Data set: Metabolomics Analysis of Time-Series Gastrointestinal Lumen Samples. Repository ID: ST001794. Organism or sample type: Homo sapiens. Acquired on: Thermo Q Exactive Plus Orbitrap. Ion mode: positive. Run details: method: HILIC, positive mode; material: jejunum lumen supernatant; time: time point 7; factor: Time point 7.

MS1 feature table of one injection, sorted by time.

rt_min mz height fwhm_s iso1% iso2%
13.39 214.0807 1.2e6 7 - -
13.39 214.0302 5.6e5 2 - -
13.40 88.1123 5.4e5 3 - -
13.40 95.0494 5.0e5 15 - -
13.40 111.0920 1.2e6 5 - -
13.40 139.1234 9.7e5 4 - -
13.40 90.0916 6.4e5 3 - -
13.40 214.1441 3.6e5 1 - -
13.41 118.0868 9.9e5 2 - -
13.41 83.0606 6.6e5 5 - -
13.42 139.1234 9.5e5 4 - -
13.42 214.1504 4.3e5 3 - -
13.42 60.0448 8.7e5 3 - -
13.43 79.0214 3.8e5 2 - -
13.44 102.1280 9.3e5 4 - -
13.44 115.1233 4.5e5 14 - -
13.46 90.0916 5.7e5 2 - -
13.46 60.0448 1.1e6 2 - -
13.46 61.0400 3.3e5 12 - -
13.48 214.0304 5.6e5 2 - -
13.48 90.0916 5.2e5 4 - -
13.49 72.0810 2.0e6 1 - -
13.49 139.1234 9.7e5 6 - -
13.49 83.0606 7.4e5 5 - -
13.49 111.0919 1.1e6 1 - -
13.50 72.0810 2.0e6 2 - -
13.51 214.0339 6.3e5 3 11 -
13.51 214.1510 3.6e5 2 - -
13.52 111.0920 1.2e6 3 - -
13.52 102.1280 9.3e5 4 - -
13.52 113.1077 1.7e6 2 - -
13.52 60.0448 9.2e5 4 - -
13.52 114.0917 5.2e5 7 - -
13.55 122.0970 1.2e6 2 - -
13.56 118.0866 1.0e6 2 - -
13.56 214.1485 6.5e5 6 - -
13.56 214.0678 2.0e5 4 - -
13.56 95.0494 4.7e5 6 - -
13.56 80.9481 3.5e5 36 - -
13.57 163.1333 9.2e5 5 - -
13.57 214.0302 4.9e5 3 - -
13.58 102.1280 8.4e5 2 - -
13.58 111.0920 1.1e6 2 - -
13.60 118.0866 1.0e6 5 - -
13.60 118.0654 2.5e6 2 - -
13.61 60.0448 9.8e5 6 - -
13.62 72.0810 1.6e6 1 - -
13.62 102.1280 8.6e5 1 - -
13.62 83.0606 7.5e5 6 - -
13.63 198.1773 1.9e5 2 - -
13.63 134.1180 2.1e5 24 - -
13.63 60.0448 8.0e5 2 - -
13.64 77.0387 2.1e6 9 - -
13.64 95.0494 4.8e5 9 - -
13.64 142.0042 2.0e5 30 - -
13.65 92.0371 2.0e5 1 - -
13.65 102.1280 8.4e5 3 - -
13.65 75.1000 5.9e5 5 - -
13.67 72.0810 1.5e6 6 - -
13.67 118.0867 7.9e5 2 - -
13.68 111.0920 1.0e6 6 - -
13.68 139.1233 7.8e5 1 - -
13.68 114.0917 5.2e5 8 - -
13.68 88.1123 4.8e5 3 - -
13.70 60.0447 1.1e6 1 - -
13.70 139.1233 7.0e5 1 - -
13.71 83.0606 8.0e5 6 - -
13.71 214.0351 5.5e5 2 11 -
13.71 84.0810 3.9e5 16 6 -
13.73 77.0387 1.8e6 3 9 -
13.73 60.0447 9.8e5 2 - -
13.73 102.1280 7.7e5 3 - -
13.74 122.0967 1.5e6 5 - -
13.74 139.1234 8.1e5 2 - -
13.74 214.1475 7.0e5 17 11 -
13.74 84.0810 3.7e5 2 - -
13.75 83.0606 7.1e5 1 - -
13.76 95.0494 4.7e5 13 - -
13.77 111.0920 8.8e5 2 - -
13.77 196.1742 2.4e5 3 - -
13.77 72.0810 1.3e6 3 - -
13.78 115.1233 3.6e5 11 - -
13.78 118.0865 8.1e5 2 - -
13.80 118.0868 8.0e5 2 - -
13.80 139.1234 7.4e5 4 - -
13.80 102.1280 7.3e5 14 - -
13.80 214.0305 5.9e5 2 - -
13.80 214.1446 4.5e5 2 - -
13.80 83.0606 7.8e5 5 - -
13.81 111.0920 9.6e5 2 - -
13.82 214.1510 3.7e5 3 - -
13.82 79.0214 2.9e5 3 - -
13.83 84.0810 4.7e5 2 - -
13.85 84.0810 6.0e5 2 10 -
13.85 115.1233 3.2e5 5 - -
13.85 92.0371 2.9e5 3 - -
13.86 118.0865 7.2e5 2 - -
13.86 196.1742 2.7e5 3 - -
13.87 214.0303 5.4e5 2 14 -
13.87 114.0917 4.4e5 3 - -
13.87 88.1123 3.9e5 6 - -
13.88 198.1771 1.9e5 3 - -
13.88 214.0367 3.4e5 4 - -
13.88 83.0606 7.6e5 6 - -
13.89 84.0810 6.4e5 2 - -
13.89 111.0920 8.9e5 5 - -
13.90 60.0447 1.2e6 4 - -
13.93 118.0865 6.6e5 2 - -
13.93 139.1234 5.7e5 7 - -
13.93 115.1233 2.9e5 3 - -
13.94 118.0655 2.4e6 2 - -
13.94 214.0334 6.6e5 16 - -
13.94 214.1127 2.0e5 9 - -
13.95 214.1454 5.9e5 3 - -
13.95 75.0999 4.2e5 1 - -
13.96 61.0400 3.3e5 76 - -
13.97 214.0677 2.0e5 8 - -
13.97 77.0387 1.7e6 1 - -
13.97 135.1019 6.1e5 22 - -
13.97 214.0356 4.4e5 2 - -
13.98 119.0688 2.8e5 61 - -
13.99 113.1076 9.3e5 1 - -
13.99 118.0865 6.1e5 1 6 -
13.99 214.1497 5.8e5 4 - -
13.99 80.9481 4.2e5 26 - -
13.99 88.1123 3.7e5 15 - -
14.00 72.0810 7.5e5 7 - -
14.00 84.0810 7.4e5 4 - -
14.00 77.0386 1.9e6 2 - -
14.00 118.0866 6.1e5 5 - -
14.00 75.1000 4.4e5 2 - -
14.00 105.0450 2.1e5 18 - -
14.01 113.1076 8.5e5 1 - -
14.02 72.0810 8.0e5 1 - -
14.02 214.1446 4.0e5 2 - -
14.03 60.0448 9.4e5 2 - -
14.03 139.1234 4.8e5 30 - -
14.03 95.0494 4.3e5 4 - -
14.03 102.1280 5.9e5 2 - -
14.04 135.1020 4.7e5 2 - -
14.04 214.1093 3.4e5 9 - -
14.04 84.0810 8.4e5 2 - -
14.04 101.0793 5.8e5 13 - -
14.04 75.1000 4.1e5 2 - -
14.05 83.0606 7.9e5 7 - -
14.05 198.1774 1.9e5 4 - -
14.05 113.1076 8.1e5 3 - -
14.05 142.0042 1.9e5 4 - -
14.06 84.0810 8.4e5 2 - -
14.06 80.9481 4.0e5 1 - -
14.07 214.1508 4.5e5 1 - -
14.07 118.0656 2.4e6 1 - -
14.07 102.1280 6.2e5 2 - -
14.07 113.1076 8.1e5 1 - -
14.09 118.0656 2.4e6 2 - -
14.09 83.0606 8.4e5 4 - -
14.09 113.1076 7.5e5 4 - -
14.09 101.0793 5.0e5 6 - -
14.10 196.1742 2.9e5 2 - -
14.11 214.1477 6.9e5 9 - -
14.12 102.1280 5.6e5 2 - -
14.12 114.0917 4.6e5 12 - -
14.12 77.0387 2.0e6 6 - -
14.12 214.0349 5.6e5 2 - -
14.13 84.0810 1.0e6 4 - -
14.13 80.0497 2.3e5 12 - -
14.14 111.0920 5.9e5 1 6 -
14.14 84.0810 1.1e6 1 - -
14.14 83.0606 8.7e5 1 - -
14.15 214.0307 5.8e5 2 - -
14.16 83.0606 9.1e5 1 - -
14.16 113.1076 7.0e5 2 - -
14.16 72.0810 5.9e5 2 - -
14.17 84.0810 1.2e6 3 - -
14.17 111.0920 6.1e5 2 - -
14.18 83.0606 9.3e5 3 - -
14.18 113.1076 6.4e5 2 - -
14.18 77.0387 1.9e6 3 - -
14.18 102.1280 5.6e5 5 - -
14.18 135.1020 5.6e5 16 - -
14.19 88.1123 2.8e5 11 - -
14.20 214.1503 5.1e5 2 - -
14.20 214.0336 6.7e5 6 - -
14.21 113.1076 5.4e5 1 - -
14.21 214.1439 4.5e5 5 - -
14.21 163.1333 9.8e5 39 - -
14.21 83.0606 9.2e5 1 - -
14.21 101.0793 5.1e5 3 - -
14.21 95.0494 4.9e5 28 - -
14.22 77.0387 1.8e6 2 8 -
14.23 92.0371 3.2e5 4 - -
14.23 80.9481 4.1e5 17 - -
14.24 72.0810 4.9e5 4 - -
14.25 113.1076 5.9e5 2 - -
14.26 102.1280 4.9e5 1 - -
14.26 77.0387 1.9e6 3 - -
14.26 214.0297 4.5e5 2 - -
14.28 111.0920 6.4e5 3 - -
14.28 102.1280 5.3e5 2 - -
14.29 196.1743 2.7e5 2 - -
